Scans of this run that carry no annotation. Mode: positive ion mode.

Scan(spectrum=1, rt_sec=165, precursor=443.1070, mz=[83.077,110.064,112.046,119.050,124.031,129.094,130.093,135.026,136.029,136.058,137.100,147.108,152.052,153.054,164.922,170.893,180.897,189.085,195.109,209.084,212.061,226.115,231.099,239.102,247.114,296.115,309.194,312.038,316.171,318.132,393.083,399.255,407.046,423.177,438.172,441.311], intensity=[133,136,204,199,123,149,175,214,136,628,131,157,999,141,141,133,139,133,139,131,191,144,160,133,191,154,125,139,136,144,125,131,125,133,162,154])

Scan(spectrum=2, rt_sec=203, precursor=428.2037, mz=[86.091,100.036,102.940,104.101,120.077,124.995,125.059,126.913,129.101,130.022,143.088,154.097,167.009,173.080,177.023,179.158,181.127,184.068,185.073,192.025,205.016,211.032,213.093,216.122,223.026,241.038,242.047,245.134,255.087,288.179,301.939,306.122,316.186,337.133,339.048,412.164], intensity=[198,117,95,247,167,213,110,97,130,114,105,108,136,97,103,112,108,999,130,99,103,101,128,97,224,209,123,194,97,106,132,106,112,110,103,161])

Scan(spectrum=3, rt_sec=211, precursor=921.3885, mz=[145.040,164.022,215.136,219.093,282.080,339.100,348.102,382.958,515.010,567.944,601.224,605.834,614.491,674.828,702.844,712.999,717.134,733.155,749.582,754.073,754.314,766.070,769.827,774.588,776.548,784.540,786.044,787.343,801.158,851.390,875.896,912.379,919.593,921.384], intensity=[738,661,983,538,430,538,676,845,492,630,784,446,476,507,461,415,661,722,722,630,415,584,584,476,415,645,676,584,553,661,492,430,999,784])

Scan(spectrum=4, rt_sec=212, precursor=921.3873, mz=[168.033,173.075,185.038,187.107,205.097,215.098,226.074,235.090,270.149,294.101,319.155,370.993,412.011,514.301,540.688,588.256,629.916,636.188,712.775,716.165,717.160,739.817,755.230,773.133,787.644,802.114,815.189,818.939,832.431,836.548,842.250,848.851,859.046,884.222,906.719,917.435], intensity=[567,675,770,999,770,716,810,567,661,972,770,675,540,391,621,635,580,702,500,661,446,742,446,500,932,607,419,702,500,580,729,567,526,500,810,446])

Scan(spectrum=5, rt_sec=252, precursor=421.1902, mz=[48.971,97.879,98.007,105.069,108.133,129.097,136.066,140.065,149.022,149.051,173.038,184.007,189.018,190.023,191.060,195.034,201.066,203.049,207.031,208.035,209.090,209.111,209.980,218.978,225.042,226.044,248.046,256.865,278.121,287.191,289.973,310.163,323.119,344.963,366.885,378.192], intensity=[79,83,80,152,75,79,76,66,97,96,73,73,707,128,92,72,70,73,999,125,68,90,83,69,724,82,100,89,89,77,83,75,77,79,73,87])

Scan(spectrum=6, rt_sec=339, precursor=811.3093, mz=[136.071,182.041,184.072,186.087,215.139,232.846,246.818,252.741,262.942,264.265,271.262,331.131,333.984,352.985,362.701,380.942,391.179,410.175,425.136,426.139,427.136,428.137,437.342,464.005,488.193,520.021,532.075,533.025,563.118,577.119,580.989,591.598,620.131,640.075,767.017,774.141], intensity=[32,31,38,31,27,24,28,28,35,28,31,26,26,29,25,24,26,38,999,236,105,24,28,25,38,35,25,24,31,27,24,29,30,24,31,28])

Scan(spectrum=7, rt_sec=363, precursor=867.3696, mz=[179.893,195.033,284.955,309.198,333.318,340.774,342.152,349.928,363.102,382.308,393.304,413.097,437.191,438.193,446.799,453.166,453.238,454.172,455.168,477.048,484.055,487.003,497.043,519.131,565.615,573.076,584.924,606.560,679.436,692.870,706.188,716.728,735.147,804.085,807.347,865.694], intensity=[63,71,79,76,77,70,76,70,76,76,66,80,249,114,60,999,98,357,319,71,64,93,63,90,93,66,67,71,86,73,61,63,76,77,68,61])

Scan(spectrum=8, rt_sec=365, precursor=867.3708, mz=[176.067,210.058,219.217,339.272,390.318,393.311,407.810,422.026,437.195,447.817,453.167,454.170,454.255,455.168,455.225,456.166,471.170,576.121,605.540,829.017,850.132], intensity=[21,21,22,21,20,27,22,22,85,24,999,299,26,134,26,35,21,23,22,22,21])

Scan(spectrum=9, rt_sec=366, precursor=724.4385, mz=[171.111,200.987,264.165,312.022,313.157,313.340,314.323,325.225,329.198,349.144,363.993,371.078,397.455,407.946,437.193,438.195,439.198,442.047,448.975,453.497,460.987,474.165,483.920,485.106,504.994,507.020,511.124,534.127,538.177,551.111,564.141,582.576,597.904,600.254,615.156,621.344], intensity=[74,62,85,89,86,83,80,103,100,70,76,138,92,79,999,164,144,70,64,61,64,65,83,64,62,73,73,71,67,73,62,74,98,97,64,68])

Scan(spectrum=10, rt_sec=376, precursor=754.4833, mz=[73.923,133.089,142.103,161.001,168.962,184.069,324.217,341.314,348.127,357.142,357.187,361.271,399.101,415.132,421.303,437.191,438.203,441.295,442.043,455.068,464.985,483.014,490.245,505.740,525.988,595.054,608.174,609.224,621.071,651.942,664.764,694.504,695.232,698.002,705.005,712.042], intensity=[178,101,105,97,123,331,88,99,114,101,116,97,101,112,103,999,136,149,138,121,90,103,114,112,94,97,130,103,94,121,123,88,101,97,119,121])

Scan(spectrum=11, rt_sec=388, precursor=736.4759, mz=[86.088,96.074,119.087,127.079,157.846,161.012,162.042,184.071,185.079,205.077,234.216,245.110,323.276,324.941,337.279,356.091,356.943,365.192,374.363,377.458,393.024,410.963,417.249,425.135,437.194,438.197,440.202,468.765,482.849,485.048,499.079,577.047,614.116,649.017,656.340,695.081], intensity=[99,88,96,75,82,102,80,472,99,83,104,88,82,88,72,80,102,69,80,91,78,102,101,77,999,213,69,104,72,72,72,91,99,94,83,70])

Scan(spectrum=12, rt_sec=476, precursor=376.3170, mz=[66.969,73.915,106.970,125.085,133.096,149.114,160.082,182.086,185.073,191.175,195.084,196.102,210.773,210.969,237.140,265.190,287.868,306.105,321.237,321.264,343.214], intensity=[409,772,893,590,863,681,848,651,772,711,878,833,999,833,711,802,711,469,560,439,651])

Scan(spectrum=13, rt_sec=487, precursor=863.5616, mz=[93.060,109.095,123.112,125.130,134.045,184.071,186.074,202.167,206.112,207.997,283.021,314.079,341.299,342.303,345.233,366.379,388.999,413.299,491.373,560.370,603.531,604.547,605.545,606.607,659.165,725.547,730.246,745.587,782.578,798.566,806.562,808.471,809.568,842.579,848.718,861.623], intensity=[130,138,136,138,117,999,109,123,136,107,173,125,130,117,115,127,157,119,115,123,190,132,157,130,117,109,111,113,109,109,119,136,115,117,117,130])

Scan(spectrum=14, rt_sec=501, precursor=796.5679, mz=[86.090,93.077,95.079,104.101,109.099,146.981,175.137,184.070,185.068,194.996,229.094,236.130,265.199,282.280,324.164,351.246,392.272,541.483,543.219,549.347,575.496,591.524,600.492,608.571,637.497,667.484,694.457,735.528,737.476,739.473,761.690,782.561,794.505,794.563,794.600,796.577], intensity=[115,79,90,100,79,83,98,999,83,73,67,87,77,67,73,69,67,70,76,70,97,83,77,79,90,69,88,80,116,108,79,72,76,114,142,109])

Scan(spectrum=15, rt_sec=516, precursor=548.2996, mz=[107.077,119.081,120.083,120.859,129.049,133.061,134.059,135.078,144.071,149.126,157.093,159.112,162.992,174.178,177.091,184.071,185.133,196.004,200.142,207.106,236.161,253.157,263.131,264.130,276.231,285.237,294.148,307.125,335.317,339.282,383.346,397.197,398.208,411.179,412.172,528.325], intensity=[98,999,516,71,93,309,89,148,143,72,72,79,92,113,74,87,81,100,76,74,68,68,106,69,71,82,85,74,72,82,87,71,106,93,100,102])

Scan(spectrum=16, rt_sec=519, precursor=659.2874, mz=[139.055,147.110,159.115,184.070,185.076,264.237,339.026,361.158,393.082,394.137,451.155,469.114,497.912,502.322,519.431,527.190,528.191,529.185,529.309,541.387,579.734,581.239,582.249,583.250,583.387,584.247,587.355,598.376,615.545,637.301,638.311,639.312,640.302,641.312,645.220,659.287], intensity=[21,19,19,56,19,24,20,20,33,22,22,27,27,19,21,27,35,20,26,28,19,28,97,84,21,44,22,23,19,31,28,103,61,29,20,999])

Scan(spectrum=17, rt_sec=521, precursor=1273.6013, mz=[291.183,339.334,375.972,376.323,440.273,481.805,510.216,550.835,565.100,621.304,624.415,633.353,636.475,637.305,637.429,638.309,639.296,639.486,641.337,643.913,659.284,660.309,668.008,725.553,727.568,728.479,746.569,747.732,756.531,760.581,782.560,808.567,811.702,832.571,848.863,1052.969], intensity=[74,58,80,87,62,54,54,74,58,72,58,64,70,999,58,228,212,55,55,55,108,57,68,62,59,66,54,81,68,78,82,69,55,68,55,68])

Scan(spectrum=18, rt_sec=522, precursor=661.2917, mz=[142.120,184.071,237.189,251.093,264.276,283.219,284.264,311.281,327.260,329.234,334.143,339.026,363.163,382.215,391.171,392.166,404.304,417.127,451.328,478.334,495.263,504.516,517.376,519.363,521.412,521.457,522.489,545.139,576.402,590.210,608.380,620.650,659.287,659.428,659.531,661.290], intensity=[31,88,35,28,38,29,31,28,26,31,35,49,28,40,28,29,28,38,27,34,28,29,28,29,27,28,27,28,31,33,33,29,999,32,30,105])

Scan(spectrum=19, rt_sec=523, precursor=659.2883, mz=[111.110,135.120,136.071,184.071,184.099,238.250,239.042,241.183,260.094,264.288,289.179,296.116,332.010,337.033,345.082,355.162,361.136,391.171,393.084,439.181,461.282,470.119,496.264,521.445,523.017,537.251,546.431,568.812,583.255,584.242,599.515,621.444,637.311,639.295,640.318,659.287], intensity=[62,63,54,229,59,47,50,58,48,104,52,49,50,60,78,63,56,63,56,50,54,56,47,63,47,55,52,52,65,48,48,49,50,109,82,999])

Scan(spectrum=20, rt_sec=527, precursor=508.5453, mz=[88.073,109.093,118.085,133.080,156.006,156.165,184.072,197.108,197.809,218.155,225.089,261.143,264.278,282.274,284.305,312.254,321.211,323.342,333.326,345.229,368.322,381.213,385.100,391.910,403.298,417.281,420.390,435.233,451.330,465.307,473.231,474.503,478.382,489.388,506.443,508.546], intensity=[132,121,115,135,97,93,88,106,90,115,95,108,93,101,126,110,99,137,101,101,106,110,101,99,104,101,110,112,90,93,106,126,95,99,97,999])

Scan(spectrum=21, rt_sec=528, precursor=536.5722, mz=[80.046,89.054,97.096,114.067,122.062,125.001,133.081,140.047,148.063,162.048,177.107,184.069,205.117,217.100,221.134,229.118,252.262,264.263,284.293,292.885,313.224,322.309,326.182,384.282,393.340,397.364,398.375,406.017,411.305,425.410,432.251,491.144,502.500,503.503,534.463,536.576], intensity=[142,103,85,99,101,135,192,91,142,93,160,123,97,115,186,105,105,212,259,103,117,107,103,95,91,168,113,131,121,93,133,97,146,117,125,999])

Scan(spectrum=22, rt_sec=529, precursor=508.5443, mz=[88.070,105.061,126.070,142.087,153.093,156.078,168.098,173.785,180.038,183.054,184.074,197.156,197.941,213.904,223.184,228.237,254.120,256.260,256.296,270.320,284.290,284.338,292.216,308.028,309.184,333.214,366.314,375.244,405.841,454.187,463.436,464.506,489.327,505.428,506.369,508.546], intensity=[135,102,116,125,97,78,104,68,93,129,138,123,63,61,95,61,66,91,106,70,155,85,95,104,99,87,76,119,83,116,76,99,129,108,89,999])

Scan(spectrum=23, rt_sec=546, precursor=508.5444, mz=[102.087,104.103,121.059,128.103,165.129,184.075,188.999,196.116,216.169,227.169,246.946,252.017,252.279,256.256,257.264,258.263,259.168,284.297,306.133,309.317,312.071,326.355,327.760,332.104,350.356,362.754,371.304,373.179,392.343,406.306,424.324,424.357,431.442,497.096,506.376,508.545], intensity=[62,54,56,50,66,95,53,57,74,43,50,50,62,116,62,49,52,79,42,67,39,49,53,42,64,49,55,40,61,48,36,52,61,66,59,999])

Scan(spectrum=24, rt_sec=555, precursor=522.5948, mz=[82.067,120.074,126.045,127.144,184.076,208.889,239.764,245.000,265.257,268.016,270.307,280.975,282.995,298.353,319.222,342.836,379.139,380.320,381.193,381.294,403.357,405.211,449.880,463.323,478.964,479.259,479.347,480.274,506.527,510.561,516.471,519.403,520.427,520.570,522.595], intensity=[108,77,78,92,93,84,48,66,70,40,141,39,48,48,70,75,70,40,70,55,57,50,46,87,59,140,52,66,46,35,35,70,63,65,999])

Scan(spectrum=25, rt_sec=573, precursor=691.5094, mz=[83.075,84.051,129.095,138.054,149.131,150.136,177.129,177.158,184.071,254.244,259.171,264.265,265.277,292.314,311.253,316.144,316.777,317.214,319.137,326.276,337.228,339.277,341.314,353.229,409.259,410.255,411.261,505.374,549.554,550.496,551.511,630.585,646.210,688.485,689.492,691.511], intensity=[137,151,133,122,142,110,110,135,630,115,124,117,128,117,110,166,110,140,137,146,135,155,135,209,110,198,128,124,119,313,115,112,140,259,288,999])

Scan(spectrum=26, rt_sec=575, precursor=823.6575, mz=[86.094,104.119,140.061,142.941,155.005,167.972,184.071,190.108,227.125,275.202,280.110,288.233,305.982,361.151,412.383,423.324,423.402,424.327,425.321,441.332,442.341,459.379,464.346,491.145,636.615,639.496,754.532,763.486,764.492,765.506,765.551,765.605,766.507,767.507,820.541,821.550], intensity=[88,53,54,68,76,62,401,54,54,57,56,63,89,67,52,999,55,339,119,314,99,59,67,59,56,91,52,54,81,81,87,52,55,58,106,70])

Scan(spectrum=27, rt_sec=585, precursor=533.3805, mz=[166.076,185.130,190.168,195.098,195.982,221.113,247.256,249.144,264.274,282.279,284.291,295.224,307.292,369.292,369.349,376.315,393.009,417.253,428.017,428.387,437.233,466.079,473.421,478.299,490.356,495.297,495.369,496.308,496.361,530.514,531.331,531.398,531.430,531.536,531.575,533.379], intensity=[159,111,121,111,204,116,121,128,130,111,234,128,114,142,135,121,118,192,135,118,147,114,133,159,125,999,168,178,121,149,137,116,239,121,168,672])

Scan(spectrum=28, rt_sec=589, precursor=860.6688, mz=[84.049,89.053,97.098,113.135,117.088,131.064,133.081,159.103,169.192,177.109,184.072,223.155,249.170,265.987,281.984,309.190,409.325,415.245,514.285,517.445,518.481,521.355,547.241,560.245,564.228,577.510,603.530,666.480,667.484,725.559,811.631,843.652,857.470,857.572,858.576,860.667], intensity=[126,145,116,140,203,128,999,145,144,460,513,112,114,140,145,185,124,114,118,134,120,147,122,130,120,153,163,157,126,336,136,480,118,163,212,395])

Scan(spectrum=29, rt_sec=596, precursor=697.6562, mz=[97.093,104.010,114.090,133.100,177.110,184.069,185.076,189.168,244.254,260.141,275.706,279.269,285.270,294.165,335.248,337.275,341.295,346.075,359.045,360.270,360.321,360.923,361.105,361.327,362.330,364.252,375.163,391.264,412.374,469.342,506.366,523.870,575.491,693.477,695.635,695.721], intensity=[61,28,35,28,30,319,27,29,29,33,34,34,34,38,36,33,28,27,31,28,999,40,32,267,46,42,27,33,31,29,31,31,28,30,41,30])

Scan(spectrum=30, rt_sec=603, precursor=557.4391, mz=[91.059,101.039,137.026,159.113,165.065,177.062,178.114,181.076,184.066,185.127,188.994,212.224,220.109,225.059,253.268,255.144,256.773,264.274,293.256,311.295,312.939,334.910,351.194,386.381,387.370,410.168,410.209,449.126,451.653,456.422,467.324,495.236,511.474,554.557,555.563,557.437], intensity=[49,57,61,44,45,40,47,46,52,52,50,57,46,44,45,52,42,52,44,67,50,49,42,44,41,54,45,44,41,46,45,46,52,48,73,999])

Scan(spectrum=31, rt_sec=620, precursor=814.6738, mz=[73.891,81.062,146.977,184.070,185.072,193.088,207.994,247.243,252.264,264.265,264.310,266.302,268.264,279.226,307.185,370.382,415.274,430.683,518.933,605.542,616.602,617.507,627.541,628.558,629.532,632.589,634.618,673.508,710.538,721.485,738.889,756.549,760.591,810.603,811.509,812.609], intensity=[83,64,71,999,89,70,64,61,107,263,66,75,63,68,61,61,65,61,65,135,135,75,90,72,70,94,71,63,62,62,61,113,66,85,65,159])

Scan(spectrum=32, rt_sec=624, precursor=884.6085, mz=[97.056,184.070,198.148,203.047,228.923,233.016,243.932,268.004,283.019,305.980,306.977,307.972,330.237,372.979,424.307,445.288,549.381,573.486,597.491,603.542,618.508,644.538,667.500,701.626,729.655,786.400,814.775,815.592,822.379,823.594,843.987,880.703,881.497,881.682,882.688,884.606], intensity=[83,100,65,99,64,73,72,77,137,303,69,70,73,86,70,69,67,74,65,108,99,72,74,81,80,72,74,72,81,65,78,65,65,65,207,999])

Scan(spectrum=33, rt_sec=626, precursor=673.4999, mz=[74.890,121.107,136.078,145.100,169.120,184.073,195.005,198.142,205.140,211.200,227.121,244.121,266.253,267.253,306.317,313.266,314.326,326.319,335.222,336.232,337.244,347.990,357.202,368.207,393.241,501.350,502.304,507.445,515.366,535.505,563.391,575.487,585.549,664.360,671.485,673.501], intensity=[93,129,86,99,93,99,99,74,91,96,116,82,75,115,105,89,86,75,303,113,94,77,107,85,89,108,74,74,78,82,149,77,104,77,162,999])

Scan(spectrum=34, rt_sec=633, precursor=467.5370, mz=[100.118,179.073,187.181,198.901,211.755,214.247,231.102,242.285,250.873,252.131,270.317,281.299,285.812,286.084,296.807,297.267,315.123,319.081,322.199,322.338,326.307,327.306,330.765,331.756,340.166,369.181,415.894,419.359,426.374,452.435,453.328,464.163,464.386,465.711,465.861,467.539], intensity=[56,50,65,67,71,73,53,155,70,54,123,50,63,56,78,49,52,75,66,70,133,59,55,53,61,58,55,52,78,66,54,46,54,61,60,999])

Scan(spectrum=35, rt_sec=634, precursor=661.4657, mz=[97.096,101.069,136.046,136.113,141.088,155.109,162.050,173.109,177.160,185.068,250.240,265.255,277.131,284.258,301.259,303.298,376.354,385.370,405.216,406.220,407.244,465.055,466.535,485.501,489.354,523.473,533.419,553.320,559.519,573.619,587.499,589.491,627.499,658.578,659.916,661.465], intensity=[169,126,116,103,114,107,158,99,105,101,97,133,124,114,93,89,93,101,242,93,108,124,95,112,236,166,103,108,93,99,137,105,91,97,129,999])

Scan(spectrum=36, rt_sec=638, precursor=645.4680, mz=[93.062,97.095,98.975,123.114,130.167,133.080,135.110,177.110,205.100,213.111,227.130,240.272,262.252,265.173,283.250,305.285,314.274,333.206,335.210,339.293,343.256,365.234,389.222,419.237,426.357,447.396,448.317,473.416,507.400,602.540,603.529,629.462,642.551,643.171,643.516,645.467], intensity=[105,143,159,116,114,207,116,122,207,101,108,99,139,99,97,101,97,182,320,147,118,99,159,139,108,124,99,126,99,108,105,116,130,99,163,999])

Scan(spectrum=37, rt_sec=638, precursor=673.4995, mz=[89.052,107.079,117.057,120.074,121.095,135.110,146.976,173.117,196.146,311.246,312.292,332.155,333.205,335.216,336.290,337.188,341.314,364.274,373.171,376.350,383.358,389.229,391.249,430.368,439.343,504.360,533.392,533.497,539.542,543.405,558.165,559.542,576.780,670.468,671.487,673.500], intensity=[67,51,82,73,113,107,73,74,55,55,60,62,126,54,53,65,62,62,68,76,66,64,94,55,55,57,72,60,56,60,64,59,66,83,938,999])

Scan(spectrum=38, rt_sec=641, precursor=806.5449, mz=[86.090,117.091,146.979,147.000,184.069,186.071,253.015,267.266,342.277,448.317,458.178,492.466,527.202,531.345,533.970,546.481,602.111,623.498,623.546,624.514,625.510,626.535,627.536,666.473,672.506,682.476,738.549,739.551,741.555,747.494,748.507,750.523,751.533,761.545,803.575,804.559], intensity=[170,154,246,89,672,94,97,104,100,104,100,85,129,102,107,110,84,117,97,97,157,85,100,82,99,117,999,266,85,109,94,149,152,145,97,145])

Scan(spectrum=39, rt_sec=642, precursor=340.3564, mz=[86.088,100.070,102.086,112.040,135.092,147.063,158.151,159.138,163.107,184.072,186.179,191.173,202.102,205.200,214.087,232.119,256.124,257.152,257.280,264.097,270.284,278.071,291.791,295.142,296.174,296.202,296.297,298.110,302.143,316.978,324.111,338.189,340.356], intensity=[114,106,118,96,130,98,140,126,112,116,86,144,98,92,98,82,96,98,114,86,124,98,60,106,62,102,106,50,100,80,98,60,999])

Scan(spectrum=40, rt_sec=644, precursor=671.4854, mz=[89.054,97.056,119.083,152.145,157.113,171.106,175.148,194.053,227.131,253.136,282.277,284.265,293.217,311.303,319.226,333.205,339.288,341.270,350.182,353.302,384.294,389.223,389.271,391.187,397.273,466.891,494.397,537.532,577.506,585.545,613.033,615.491,615.605,669.426,669.473,671.487], intensity=[84,99,74,73,70,71,73,87,74,123,84,76,91,74,97,139,95,69,80,66,70,87,73,99,71,87,78,77,67,67,67,76,69,105,90,999])

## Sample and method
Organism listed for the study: Homo sapiens
Acquired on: maXis
Preparation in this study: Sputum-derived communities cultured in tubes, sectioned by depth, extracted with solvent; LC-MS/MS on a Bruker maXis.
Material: sputum culture section
Treatment: untreated
Project: 3D WinCF Tubes
Tags: cystic fibrosis
